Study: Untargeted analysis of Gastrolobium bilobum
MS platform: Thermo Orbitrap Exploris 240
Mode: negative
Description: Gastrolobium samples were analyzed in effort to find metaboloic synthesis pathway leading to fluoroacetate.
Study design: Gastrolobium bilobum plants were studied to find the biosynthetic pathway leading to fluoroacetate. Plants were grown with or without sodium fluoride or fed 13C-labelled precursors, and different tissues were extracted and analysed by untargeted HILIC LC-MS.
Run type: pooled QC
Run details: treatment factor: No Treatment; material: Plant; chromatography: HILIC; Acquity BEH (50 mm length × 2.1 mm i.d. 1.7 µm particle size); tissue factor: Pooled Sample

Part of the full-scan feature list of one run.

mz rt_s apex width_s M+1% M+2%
69.2406 85 1.4e5 1 - -
423.1429 85 1.4e5 2 17 36
691.1491 85 9.9e4 4 41 -
495.1467 85 6.4e4 1 - -
450.1618 85 4.7e5 2 22 -
252.0514 85 1.7e5 3 - -
487.0914 85 7.5e4 2 - -
501.1589 85 6.2e4 1 - -
176.0646 85 3.4e4 4 - -
625.1673 85 4.7e5 2 18 -
661.1363 85 2.1e5 6 - -
228.0878 85 1.1e5 2 - -
202.9289 85 1.1e5 1 - -
230.1033 85 1.0e5 1 - -
737.1547 85 7.2e4 3 - -
69.3524 85 6.7e4 2 - -
741.0974 85 6.5e4 4 - -
727.1724 85 5.1e4 1 - -
209.0666 86 1.2e5 3 - -
102.9319 86 1.0e5 16 - -
102.9378 86 3.5e4 10 - -
171.0663 86 3.3e4 10 - -
502.2139 86 3.0e4 2 - -
181.0176 86 4.7e5 10 - -
267.0660 86 3.1e5 2 - -
719.1496 86 1.3e5 2 41 -
189.0341 86 4.7e4 3 - -
281.9143 86 4.2e4 1 - -
85.9465 86 3.6e4 5 - -
315.9380 86 3.5e4 9 - -
483.1533 86 3.5e4 3 - -
280.9431 86 3.5e4 5 - -
363.0695 86 2.8e4 2 - -
94.9808 86 4.6e5 1 - -
388.0920 86 2.7e5 2 13 -
287.0085 86 2.7e5 2 - -
371.1018 86 1.5e5 2 - -
471.1293 86 6.5e4 1 - -
224.8661 86 5.8e4 1 - -
199.0379 86 4.5e4 4 - -
342.2399 86 3.7e4 2 - -
221.0666 86 1.5e5 3 - -
284.0623 86 1.4e5 2 - -
257.0434 86 1.0e5 2 - -
361.0725 86 6.7e4 2 - -
439.0891 86 4.0e4 1 - -
403.1610 86 3.6e4 1 - -
707.1229 86 3.0e4 3 - -
91.0094 87 1.0e5 2 - -
551.1993 87 5.6e4 1 - -
353.1090 87 5.0e4 3 - -
91.0135 87 3.1e4 2 - -
418.0991 87 4.4e4 2 - -
436.1097 87 3.2e4 2 - -
173.9262 87 4.1e5 6 - -
175.0612 87 3.5e5 4 - -
147.0663 87 3.2e5 8 - -
223.0612 87 2.7e5 1 - -
669.1674 87 2.6e5 2 30 -
202.9289 87 1.4e5 1 - -
175.0248 87 1.4e5 4 - -
343.1398 87 1.2e5 1 - -
117.0193 87 9.2e4 4 - -
500.1622 87 5.0e4 2 - -
192.0336 87 4.9e4 2 - -
223.9086 87 4.9e4 2 - -
76.2404 87 4.6e4 1 - -
158.9391 87 4.6e4 3 - -
189.0768 87 3.6e4 3 - -
483.1721 87 3.0e4 2 - -
90.9847 87 2.9e4 9 - -
129.0193 88 4.8e5 3 5 -
311.0562 88 3.3e5 1 - -
129.9364 88 2.5e5 4 - -
313.0355 88 8.8e4 4 - -
370.0992 88 5.5e4 4 - -
515.1201 88 4.8e4 2 - -
120.0316 88 3.6e4 2 - -
512.1992 88 2.9e4 1 - -
190.0357 88 2.9e4 5 - -
449.2030 88 1.2e5 2 - -
390.1077 88 8.1e4 3 - -
401.1090 88 7.9e4 3 - -
662.1398 88 6.7e4 2 - -
461.1670 88 5.6e4 2 - -
297.0771 88 5.5e4 5 - -
373.1165 88 5.3e4 2 - -
130.9365 88 3.3e4 5 - -
229.9893 88 3.8e4 9 - -
182.0210 88 3.5e4 9 - -
254.0241 88 3.2e4 1 - -
166.0510 88 3.0e5 2 - -
376.0887 88 2.0e5 2 18 -
407.1097 88 1.1e5 2 36 -
411.2027 88 3.9e4 2 - -
122.0612 88 3.6e4 1 - -
227.0564 89 1.5e5 2 - -
161.0456 89 8.4e4 11 - -
281.0452 89 8.2e4 1 - -
149.0455 89 7.5e4 8 - -
364.1250 89 4.1e4 3 - -
370.1721 89 3.8e4 1 - -
352.1001 89 3.8e4 2 - -
113.0244 89 3.2e4 5 - -
421.1365 89 1.3e5 1 - -
411.1078 89 5.0e4 1 - -
518.1876 89 3.5e4 2 - -
324.9895 89 3.3e4 2 - -
230.1035 89 5.0e4 3 - -
91.0242 89 4.7e4 2 - -
350.0846 89 2.9e4 2 - -
357.1557 89 5.9e4 3 - -
403.1610 89 4.1e4 3 - -
147.0300 89 2.9e4 6 - -
252.0185 90 5.3e4 1 - -
188.0353 90 2.7e5 2 - -
413.2180 90 1.8e5 1 16 -
629.1279 90 1.5e5 1 - -
387.1663 90 1.3e5 2 - -
656.1469 90 1.3e5 1 35 -
459.2238 90 6.8e4 1 - -
631.1262 90 4.4e4 2 - -
65.9063 90 3.3e4 2 - -
351.1199 90 2.1e5 3 20 -
225.0616 90 1.1e5 5 - -
232.9759 90 5.3e4 7 - -
266.1035 90 4.3e4 2 - -
423.1428 90 2.8e4 2 - -
293.0491 90 2.3e5 5 - -
313.1142 90 1.8e5 5 - -
244.0826 90 1.5e5 2 - -
431.1196 90 1.2e5 2 25 -
323.0885 90 5.9e4 1 - -
531.1717 90 5.4e4 1 - -
333.0832 90 4.9e4 2 - -
251.0884 90 4.3e4 1 - -
356.0835 90 3.4e4 3 - -
148.0074 90 3.2e4 2 - -
269.0882 90 3.1e4 3 - -
267.0735 91 4.8e5 2 23 17
247.0725 91 2.3e5 4 15 -
248.9218 91 2.2e5 8 - -
449.2026 91 1.1e5 1 - -
188.0928 91 6.7e4 1 - -
343.0457 91 5.4e4 3 - -
217.0983 91 4.8e4 2 - -
290.9450 91 4.6e4 5 - -
173.0456 91 4.5e4 6 - -
421.0907 91 3.9e4 1 - -
301.0597 91 3.6e4 1 - -
189.9402 91 3.6e4 5 - -
144.1030 91 3.2e4 2 - -
179.0561 91 3.3e5 5 8 -
335.0863 91 2.6e5 2 - -
243.1714 91 2.0e5 1 - -
265.0542 91 1.8e5 2 - -
285.1191 91 1.6e5 2 - -
91.0092 91 1.0e5 2 - -
228.0879 91 8.2e4 3 - -
443.1564 91 6.1e4 1 - -
308.0670 91 3.1e5 2 - -
340.0777 91 1.6e5 2 - -
161.0092 91 1.4e5 2 - -
271.0868 91 1.2e5 2 - -
310.0638 91 1.0e5 2 - -
188.9418 91 8.5e4 7 - -
68.9957 91 8.5e4 4 - -
330.0691 91 6.7e4 2 - -
303.0502 91 6.4e4 2 - -
356.0518 91 5.8e4 1 - -
270.0836 91 5.8e4 1 - -
349.9970 91 3.7e4 1 - -
123.9020 91 3.1e4 2 - -
214.0569 92 2.2e5 2 - -
275.0716 92 5.0e4 1 - -
245.9842 92 4.1e4 7 - -
327.1298 92 3.7e4 5 - -
203.0561 92 2.9e4 5 - -
496.1311 92 1.6e5 2 - -
315.0503 92 7.4e4 3 - -
479.1196 92 5.7e4 2 - -
185.9473 92 4.7e4 7 - -
406.0989 92 3.7e4 1 - -
189.0768 92 3.1e4 3 - -
224.0048 92 3.0e4 4 - -
469.1118 92 2.0e5 2 20 34
479.1406 92 1.4e5 1 - -
277.1557 92 1.4e5 1 - -
287.0020 92 5.7e4 7 - -
261.0551 92 4.6e4 2 - -
521.1780 92 4.3e4 3 - -
425.1588 92 4.2e4 2 - -
71.0139 92 3.6e4 9 - -
192.9288 92 3.5e4 7 - -
163.9858 92 3.2e4 7 - -
405.1643 92 9.7e4 1 - -
389.0422 92 9.3e4 1 - -
306.0799 92 7.2e4 1 - -
278.0006 92 6.1e4 5 - -
119.0350 92 5.4e4 4 - -
195.8552 92 5.3e4 4 - -
452.1774 92 4.7e4 2 - -
131.0350 92 4.3e4 12 - -
301.0696 92 4.2e4 1 - -
237.9498 92 4.1e4 6 - -
143.9520 92 4.0e4 6 - -
161.9136 92 3.1e4 5 - -
389.1818 93 2.2e5 2 21 -
385.0993 93 1.4e5 2 - -
317.1117 93 1.1e5 2 - -
333.0985 93 7.4e4 1 - -
259.1299 93 5.6e4 2 - -
468.2083 93 5.1e4 2 - -
170.9969 93 4.0e4 2 - -
137.8918 93 3.1e4 3 - -
163.0401 93 3.1e4 1 - -
171.9469 93 1.1e5 7 - -
275.0781 93 1.1e5 1 - -
117.9287 93 1.0e5 5 - -
451.2189 93 9.1e4 2 - -
272.8832 93 8.1e4 5 - -
187.0193 93 7.8e4 7 - -
441.1900 93 7.7e4 2 - -
263.0389 93 4.8e4 2 - -
227.9733 93 4.4e4 4 - -
199.8500 93 4.1e4 5 - -
201.9062 93 4.0e4 4 - -
217.0717 93 3.1e4 3 - -
194.9058 93 4.2e5 7 - -
235.9536 93 2.3e5 7 - -
236.9529 93 1.3e5 6 - -
286.9120 93 1.1e5 4 - -
142.9818 93 9.1e4 6 - -
343.1400 93 8.9e4 3 - -
218.0287 93 8.3e4 2 - -
210.9831 93 7.7e4 6 - -
324.0604 93 7.6e4 1 - -
129.9758 93 6.0e4 3 - -
288.9087 93 5.7e4 3 - -
313.9310 93 5.4e4 3 - -
362.8754 93 4.6e4 3 - -
258.9159 93 4.6e4 4 - -
196.9018 93 4.2e4 7 - -
114.9341 93 3.6e4 5 - -
202.0728 93 3.5e4 6 - -
201.9573 93 3.4e4 3 - -
242.0154 93 3.3e4 5 - -
146.9660 93 2.9e5 4 - -
269.0547 93 2.8e5 2 10 33
185.0222 93 2.5e5 6 - -
210.9315 93 2.5e5 4 - -
296.0735 93 2.0e5 2 - -
150.0421 93 1.6e5 1 - -
172.9579 93 1.1e5 5 - -
195.0510 93 8.6e4 8 - -
273.8912 93 8.4e4 5 - -
273.9787 93 6.4e4 6 - -
250.9816 93 5.8e4 2 - -
409.0968 93 5.1e4 1 - -
332.0827 93 5.0e4 1 - -
140.9861 93 3.8e4 14 - -
259.9630 93 3.7e4 5 - -
291.8572 93 3.7e4 3 - -
207.9187 93 2.8e4 3 - -
358.0993 94 3.4e5 1 14 -
280.0461 94 1.5e5 1 - -
438.1251 94 1.1e5 1 - -
411.1064 94 1.1e5 1 - -
341.1091 94 8.7e4 2 - -
335.0624 94 6.3e4 2 - -
509.2237 94 6.2e4 2 - -
209.9341 94 5.6e4 4 - -
187.0976 94 5.5e4 5 - -
325.8625 94 4.0e4 4 - -
287.9944 94 3.9e4 6 - -
499.1954 94 3.3e4 1 - -
248.8870 94 3.3e4 2 - -
257.1029 94 2.9e4 2 - -
347.8324 94 2.9e4 2 - -
190.9284 94 2.1e5 5 - -
68.9957 94 1.0e5 4 - -
210.0773 94 8.8e4 1 - -
146.9387 94 8.7e4 4 - -
421.1348 94 8.4e4 1 - -
286.9510 94 7.9e4 2 - -
197.8522 94 5.6e4 7 - -
248.9604 94 4.4e4 3 - -
473.2030 94 3.6e4 1 - -
262.9761 94 3.5e4 15 - -
326.9034 94 3.1e4 3 - -
395.1307 94 1.3e5 2 - -
217.0354 94 1.2e5 2 - -
233.9364 94 1.0e5 7 - -
332.1354 94 8.5e4 1 - -
228.9996 94 7.4e4 5 - -
563.1624 94 7.4e4 1 - -
318.9798 94 6.1e4 16 - -
174.9561 94 5.0e4 5 - -
254.0067 94 3.6e4 4 - -
266.0895 94 1.8e5 1 - -
378.1406 94 1.7e5 1 - -
368.1120 94 1.6e5 1 - -
351.0912 94 1.6e5 1 - -
102.9568 94 1.3e5 4 - -
98.9719 94 8.2e4 6 - -
371.1561 94 7.5e4 1 - -
373.1869 94 6.6e4 1 - -
180.9731 94 6.2e4 4 - -
311.1138 94 6.2e4 1 - -
307.0163 94 5.3e4 5 - -
370.1090 94 5.1e4 1 - -
212.9277 94 3.1e4 4 - -
172.8303 95 4.4e5 4 - -
229.9372 95 3.5e5 8 - -
215.9731 95 2.2e5 6 - -
118.9926 95 1.6e5 8 - -
496.1309 95 1.0e5 1 - -
180.8997 95 8.7e4 4 - -
330.0474 95 8.1e4 5 - -
210.9691 95 4.6e4 4 - -
156.0667 95 4.4e4 7 - -
190.0721 95 4.3e4 6 - -
201.0384 95 3.2e4 3 - -
187.8610 95 2.4e5 2 - -
212.0565 95 2.0e5 2 - -
233.9295 95 2.0e5 7 - -
189.8580 95 1.8e5 1 - -
362.9698 95 1.8e5 18 - -
261.0728 95 1.7e5 1 - -
479.1406 95 1.2e5 2 - -
170.8709 95 1.0e5 3 - -
214.9964 95 9.6e4 3 - -
226.0124 95 8.8e4 4 - -
104.9538 95 4.9e4 2 - -
171.8315 95 4.2e5 2 - -
119.9470 95 1.2e5 2 - -
265.8865 96 1.1e5 2 - -
471.1088 96 4.3e5 1 - -
182.8713 96 4.1e5 1 - -
234.0539 96 4.0e5 2 - -
177.9130 96 3.4e5 2 - -
567.0909 96 3.1e5 1 - -
161.8499 96 2.8e5 1 - -
215.8688 96 2.8e5 1 - -
203.8442 96 2.6e5 1 - -
233.1030 96 2.5e5 2 - -
144.0302 96 2.4e5 1 - -
199.7929 96 2.3e5 2 - -
184.8685 96 2.0e5 1 - -
163.8469 96 1.9e5 2 - -
217.8655 96 1.8e5 1 - -
202.8024 96 1.7e5 2 - -
203.9368 96 1.6e5 2 - -
222.9028 96 1.6e5 2 - -
183.9920 96 1.4e5 24 - -
236.0508 96 1.2e5 1 - -
283.0613 96 4.6e5 1 - -
93.0079 96 4.3e5 16 - -
94.9250 96 4.1e5 2 - -
127.0262 96 4.1e5 1 - -
173.8427 96 4.1e5 2 - -
239.0562 96 3.6e5 2 - -
301.8632 96 2.9e5 2 - -
72.9431 96 2.8e5 2 - -
119.9076 96 2.7e5 1 - -
211.8741 96 2.7e5 2 - -
365.0645 96 2.5e5 2 - -
165.8945 96 2.0e5 1 - -
218.9651 96 2.0e5 2 - -
267.8479 96 1.8e5 3 - -
305.1604 96 1.4e5 1 - -
331.0800 96 1.3e5 2 - -
236.8477 96 9.4e4 2 - -
170.8480 96 2.0e5 2 - -
220.8535 96 1.7e5 2 - -
177.8369 96 1.5e5 2 - -
137.8738 96 1.2e5 1 - -
203.0309 96 1.1e5 2 - -
165.8368 96 1.1e5 2 - -
173.8287 96 8.7e4 2 - -
263.8093 96 8.3e4 1 - -
151.8742 97 4.8e5 2 - -
315.8334 97 2.7e5 3 - -
333.7995 97 2.5e5 1 - -
196.8771 97 2.5e5 2 - -
142.9730 97 2.1e5 1 - -
140.9759 97 2.0e5 1 - -
288.9083 97 1.9e5 2 - -
285.8141 97 1.9e5 1 - -
283.8172 97 1.7e5 2 - -
223.8395 97 1.5e5 2 - -
343.1528 97 1.3e5 1 - -
297.8228 97 1.3e5 1 - -
233.8537 97 1.2e5 2 - -
307.1762 97 1.1e5 1 - -
168.8322 97 1.1e5 2 - -
182.9937 97 9.4e4 1 - -
197.0455 97 6.8e4 1 - -
177.9031 97 4.1e5 2 - -
214.8798 97 2.9e5 2 - -
